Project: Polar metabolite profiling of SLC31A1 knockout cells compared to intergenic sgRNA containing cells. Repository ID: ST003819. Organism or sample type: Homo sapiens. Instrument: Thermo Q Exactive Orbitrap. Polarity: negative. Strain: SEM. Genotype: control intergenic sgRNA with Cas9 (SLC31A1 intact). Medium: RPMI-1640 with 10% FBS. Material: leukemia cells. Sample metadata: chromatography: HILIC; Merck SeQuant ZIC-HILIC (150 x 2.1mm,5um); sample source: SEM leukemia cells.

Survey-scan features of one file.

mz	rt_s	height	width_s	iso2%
151.980	99	3.6e5	8	-
895.596	99	2.6e5	10	-
840.547	99	1.8e5	8	-
183.011	100	9.4e5	15	-
298.943	100	5.7e5	7	-
279.233	100	4.4e5	16	-
768.557	100	4.3e5	26	-
672.406	100	3.7e5	7	-
310.156	100	3.3e5	11	-
253.217	100	2.1e5	5	-
616.474	100	1.9e5	6	-
728.563	100	1.6e5	8	-
447.135	101	1.2e6	13	-
763.566	101	1.1e6	22	-
844.578	101	5.5e5	20	-
318.980	101	5.4e5	10	-
422.760	101	5.4e5	15	-
269.249	101	4.3e5	16	-
225.926	101	3.2e5	14	-
850.615	101	3.1e5	13	-
79.957	101	2.0e5	15	-
265.148	102	1.3e6	11	-
323.169	102	9.9e5	10	-
870.593	102	8.0e5	26	-
226.027	102	6.7e5	15	-
336.012	102	6.6e5	13	-
894.592	102	5.2e5	21	-
485.992	102	5.1e5	28	-
94.225	102	4.5e5	14	-
806.596	102	4.4e5	14	-
108.003	102	4.3e5	5	-
341.180	102	3.9e5	8	-
860.615	102	3.8e5	23	-
311.150	102	3.6e5	10	-
716.527	102	3.2e5	24	-
83.246	102	2.8e5	7	-
337.185	102	1.9e5	10	-
185.969	103	1.2e6	14	-
309.153	103	1.2e6	11	-
878.978	103	1.2e6	9	-
847.597	103	1.2e6	31	-
379.202	103	1.1e6	11	-
179.017	103	9.0e5	10	-
744.557	103	8.8e5	38	-
426.987	103	8.0e5	10	-
341.060	103	6.7e5	11	-
210.041	103	6.6e5	16	-
135.986	103	6.1e5	11	-
218.986	103	5.9e5	6	-
819.563	103	5.7e5	22	-
182.028	103	4.9e5	10	-
312.973	103	4.7e5	7	-
214.000	103	4.7e5	11	-
689.155	103	4.4e5	8	-
150.015	103	4.3e5	10	-
743.546	103	3.9e5	16	-
235.170	103	3.8e5	17	-
94.336	103	3.7e5	8	-
164.018	103	3.5e5	14	-
305.976	103	3.4e5	6	-
307.137	103	3.3e5	13	-
834.590	103	3.2e5	19	-
277.975	103	3.1e5	13	-
94.335	103	2.4e5	11	-
168.966	105	1.4e6	10	-
763.208	105	1.3e6	11	-
227.202	105	1.0e6	10	-
815.032	105	9.0e5	9	-
423.226	105	8.2e5	10	-
382.998	105	7.8e5	9	-
334.002	105	7.2e5	15	-
230.994	105	6.4e5	9	-
318.998	105	6.1e5	11	-
422.772	105	5.9e5	8	-
257.990	105	5.8e5	14	-
81.689	105	5.5e5	10	-
121.029	105	4.4e5	57	-
845.582	105	3.7e5	21	-
288.016	105	3.6e5	13	-
80.131	105	3.5e5	10	-
106.995	105	3.5e5	14	-
81.688	105	3.3e5	6	-
297.243	105	3.0e5	15	-
195.012	105	2.1e5	13	-
305.019	106	1.1e6	13	-
391.024	106	1.1e6	13	-
290.990	106	9.9e5	9	-
366.982	106	9.5e5	15	-
94.226	106	9.5e5	8	-
337.012	106	9.0e5	10	-
94.753	106	8.2e5	11	-
289.980	106	8.0e5	7	-
105.751	106	7.1e5	11	-
289.023	106	6.0e5	10	-
764.569	106	5.7e5	18	-
327.164	106	4.6e5	14	-
388.061	106	3.7e5	7	-
448.137	106	3.4e5	11	-
120.999	106	2.7e5	16	-
365.989	107	1.2e6	13	-
832.988	107	1.0e6	10	-
151.981	107	9.6e5	9	-
295.138	107	9.0e5	11	-
94.113	107	8.0e5	10	-
363.978	107	6.9e5	13	-
248.582	107	6.7e5	11	-
122.991	107	6.5e5	11	-
225.010	107	5.6e5	11	-
316.011	107	5.0e5	14	-
794.558	107	4.5e5	26	-
233.155	107	4.0e5	9	-
241.217	107	3.8e5	6	-
138.986	107	3.4e5	19	-
229.986	107	3.1e5	16	-
339.163	107	2.7e5	11	-
216.124	107	2.2e5	11	-
212.002	108	1.3e6	11	-
248.080	108	1.2e6	14	-
393.022	108	1.1e6	13	-
351.005	108	6.6e5	11	-
339.254	108	6.2e5	14	-
199.170	108	5.7e5	13	-
522.921	108	5.3e5	14	-
110.991	108	4.9e5	15	-
168.989	108	4.6e5	6	-
874.623	108	3.1e5	17	-
263.979	108	3.0e5	8	-
880.975	108	2.8e5	8	-
236.106	108	2.6e5	6	-
321.001	108	2.6e5	9	-
274.002	109	1.5e6	8	-
309.171	109	1.0e6	9	-
299.202	109	7.9e5	14	-
506.977	109	3.7e5	16	-
269.212	109	1.9e5	6	-
849.612	110	1.0e6	37	-
269.139	110	8.8e5	11	-
154.981	110	2.9e5	21	-
223.134	110	2.3e5	7	-
551.955	111	7.5e5	13	-
313.182	111	4.7e5	9	-
301.218	111	4.6e5	10	-
869.581	111	2.7e5	10	-
193.090	111	2.5e5	7	-
458.969	113	6.9e5	14	-
332.975	113	4.0e5	13	-
505.970	113	3.5e5	6	-
185.155	113	3.2e5	10	-
583.931	113	2.7e5	10	-
226.181	113	2.6e5	6	-
499.100	113	2.6e5	14	-
743.546	113	2.3e5	17	-
313.239	113	1.8e5	8	-
749.539	113	1.8e5	9	-
556.327	113	1.6e5	5	-
341.197	113	1.4e5	10	-
777.568	113	1.2e5	10	-
349.978	114	8.9e5	10	-
350.985	114	8.9e5	10	-
503.973	114	7.9e5	9	-
258.008	114	7.2e5	7	-
122.991	114	3.8e5	7	-
332.984	114	3.3e5	12	-
498.289	114	3.3e5	12	-
251.483	114	3.1e5	10	-
682.016	114	2.8e5	7	-
316.200	114	2.5e5	13	-
209.155	114	1.6e5	8	-
252.481	114	1.4e5	7	-
319.228	114	1.3e5	8	-
856.614	114	1.2e5	13	-
639.901	115	1.0e6	14	-
515.991	115	3.1e5	10	-
579.936	115	2.2e5	11	-
199.982	115	1.5e5	30	-
214.489	115	1.4e5	7	-
355.119	115	1.4e5	13	-
752.562	115	1.4e5	16	-
327.218	115	1.2e5	15	-
553.206	115	1.0e5	10	-
165.041	116	1.4e6	9	-
209.095	116	3.2e5	7	-
149.010	116	3.1e5	7	-
253.144	116	2.3e5	8	-
806.561	116	1.9e5	12	-
485.084	116	1.4e5	13	-
166.041	116	1.3e5	5	-
347.187	116	1.2e5	15	-
371.114	116	1.2e5	8	-
354.962	117	9.7e5	9	37
376.973	117	2.9e5	12	-
778.971	117	2.5e5	9	-
357.135	117	2.2e5	14	-
262.064	117	2.0e5	8	-
197.049	117	1.9e5	7	-
700.533	117	1.3e5	7	-
155.108	117	1.2e5	16	-
861.618	117	1.1e5	13	-
118.992	117	1.1e5	5	-
177.092	117	1.1e5	12	-
153.092	117	9.4e4	17	-
315.197	118	9.2e5	16	-
333.207	118	3.8e5	10	-
329.140	118	1.3e5	12	-
655.307	118	1.3e5	12	-
780.968	118	1.2e5	6	-
416.947	118	1.1e5	9	-
270.207	118	1.1e5	9	-
334.981	118	1.1e5	9	-
221.082	118	9.1e4	7	-
516.994	118	9.1e4	7	-
135.030	118	8.8e4	27	-
373.130	119	1.1e6	13	-
289.102	119	1.0e6	9	-
757.101	119	3.2e5	7	-
471.069	119	2.3e5	12	-
318.968	119	2.3e5	10	-
303.948	119	2.1e5	8	-
873.612	119	1.7e5	9	-
126.012	119	1.5e5	7	-
301.011	119	1.4e5	10	-
395.020	119	1.4e5	15	-
168.022	119	1.3e5	7	-
778.571	119	1.2e5	22	-
253.181	119	1.2e5	8	-
168.050	119	1.0e5	9	-
482.255	119	1.0e5	17	-
446.897	119	9.5e4	9	-
591.944	121	1.3e6	12	11
167.038	121	3.1e5	7	-
747.041	121	2.5e5	7	-
323.035	121	2.3e5	8	-
361.166	121	2.2e5	13	-
571.220	121	1.2e5	16	-
239.129	121	1.0e5	9	-
279.044	122	7.9e5	8	-
575.949	122	5.7e5	13	-
329.176	122	3.4e5	10	-
282.021	122	3.3e5	7	-
132.057	122	2.7e5	21	-
329.233	122	2.5e5	12	-
239.140	122	2.2e5	27	-
463.064	122	1.5e5	17	-
344.027	123	4.7e5	9	-
768.036	123	2.3e5	9	-
184.035	123	1.6e5	10	-
362.958	123	1.3e5	8	-
867.564	123	9.6e4	10	-
182.038	124	5.4e5	9	-
448.307	124	2.3e5	14	-
141.092	124	1.6e5	12	-
184.979	124	1.0e5	14	-
263.023	124	9.8e4	8	-
184.020	124	9.1e4	5	-
746.565	124	9.1e4	25	-
596.962	125	3.5e5	10	-
214.018	125	3.5e5	7	-
225.008	125	1.8e5	8	-
465.019	125	1.7e5	8	-
682.016	125	1.7e5	8	-
559.972	125	1.4e5	12	-
185.118	125	1.1e5	17	-
170.986	125	1.1e5	6	-
181.124	125	9.9e4	14	-
197.996	126	1.3e6	8	-
154.006	126	3.9e5	8	-
199.994	126	3.7e5	8	-
224.039	126	1.8e5	8	-
156.004	126	1.6e5	6	-
275.165	126	1.5e5	9	-
177.056	126	1.5e5	10	-
349.991	126	1.5e5	9	-
209.009	126	1.4e5	17	-
268.028	126	8.8e4	7	-
393.981	128	1.0e6	9	-
250.054	128	5.7e5	8	-
881.063	128	2.4e5	7	-
289.932	128	2.3e5	8	-
242.022	128	1.3e5	7	-
136.040	128	1.3e5	9	-
489.025	128	9.7e4	10	-
413.064	129	5.8e5	9	-
335.041	129	3.8e5	7	-
736.061	129	3.0e5	6	-
517.989	129	2.8e5	13	42
194.906	129	2.7e5	12	-
375.145	129	2.6e5	14	-
172.958	129	1.7e5	13	-
187.007	129	1.6e5	7	-
321.001	129	1.5e5	8	-
197.009	129	1.5e5	7	-
213.023	129	1.2e5	6	-
369.074	129	1.1e5	6	-
81.046	129	9.6e4	16	-
126.986	129	9.1e4	16	-
208.007	130	5.7e5	8	-
178.010	130	2.0e5	6	-
184.017	130	1.9e5	8	-
435.033	130	1.9e5	7	-
366.063	130	1.9e5	8	-
258.921	130	1.6e5	17	-
201.113	130	1.6e5	19	-
322.073	130	1.5e5	10	-
159.103	130	1.0e5	10	-
312.055	131	5.7e5	9	-
295.898	131	5.1e5	8	-
331.192	131	2.3e5	22	-
475.986	131	2.0e5	8	-
268.065	131	1.9e5	9	-
123.009	131	1.7e5	22	-
83.025	131	1.5e5	13	-
297.895	131	1.4e5	8	-
521.993	131	1.4e5	9	-
126.905	131	1.3e5	10	-
343.213	131	9.9e4	17	-
228.161	132	4.3e5	7	-
536.043	132	3.3e5	7	-
577.027	132	2.7e5	5	-
681.047	132	2.6e5	6	-
297.062	132	2.5e5	7	-
145.087	132	1.9e5	6	-
71.890	132	1.3e5	5	-
150.019	132	1.2e5	14	-
551.939	132	1.0e5	6	-
523.990	132	1.0e5	8	-
171.103	133	6.4e5	17	-
449.048	133	3.3e5	9	-
175.098	133	1.8e5	6	-
149.024	133	1.6e5	12	-
209.003	133	1.5e5	15	-
127.076	133	1.3e5	10	-
377.012	133	1.1e5	5	-
561.970	134	5.9e5	12	-
529.996	134	4.7e5	6	-
207.012	134	4.4e5	6	-
185.028	134	3.3e5	5	-
443.038	134	2.9e5	6	-
157.087	134	2.3e5	7	-
295.046	134	2.3e5	15	-
151.993	134	2.3e5	8	-
349.202	134	2.1e5	9	-
318.986	134	1.7e5	9	-
285.126	134	1.5e5	7	-
150.997	134	1.5e5	6	-
156.012	134	1.3e5	8	-
164.996	134	1.3e5	5	-
135.045	134	9.0e4	7	-
129.056	136	1.3e6	13	-
178.985	136	6.5e5	6	-
93.034	136	3.2e5	14	-
116.080	136	2.7e5	5	-
183.103	136	1.6e5	16	-
149.061	136	1.5e5	7	-
169.087	136	1.2e5	32	-
350.046	136	1.2e5	6	-
362.994	136	9.8e4	17	-
186.031	136	9.1e4	7	-
106.041	137	9.7e5	5	-
132.057	137	8.1e5	3	-
121.052	137	7.3e5	5	-
107.036	137	7.0e5	5	-
133.052	137	5.3e5	6	-
109.041	137	5.2e5	5	-
145.052	137	5.2e5	9	-
127.985	137	4.1e5	14	-
157.052	137	3.9e5	3	-
148.052	137	3.9e5	6	-
122.036	137	3.7e5	6	-
134.036	137	3.6e5	5	-
171.068	137	3.1e5	8	-
399.051	137	3.0e5	6	-
136.052	137	3.0e5	7	-
175.063	137	3.0e5	8	-
163.062	137	3.0e5	8	-
199.010	137	2.6e5	7	-
118.041	137	2.5e5	5	-
383.057	137	2.4e5	9	-
120.057	137	2.3e5	10	-
119.025	137	2.1e5	12	-
162.067	137	1.8e5	5	-
108.021	137	1.8e5	7	-
417.062	137	1.6e5	7	-
91.030	137	1.5e5	15	-
270.044	137	1.1e5	8	-
111.020	137	9.7e4	10	-
123.056	138	1.4e5	14	-
336.996	138	1.3e5	19	-
151.051	138	8.8e4	9	-
126.996	139	1.2e6	13	38
197.012	139	6.7e5	12	-
222.970	139	3.1e5	13	-
140.035	139	1.7e5	8	-
154.015	139	1.3e5	38	-
166.051	139	1.1e5	21	-
171.996	139	9.7e4	9	-
125.988	140	1.4e6	13	-
201.973	140	8.4e5	12	-
178.930	140	3.5e5	9	-
149.044	140	2.8e5	15	-
148.947	140	2.2e5	7	-
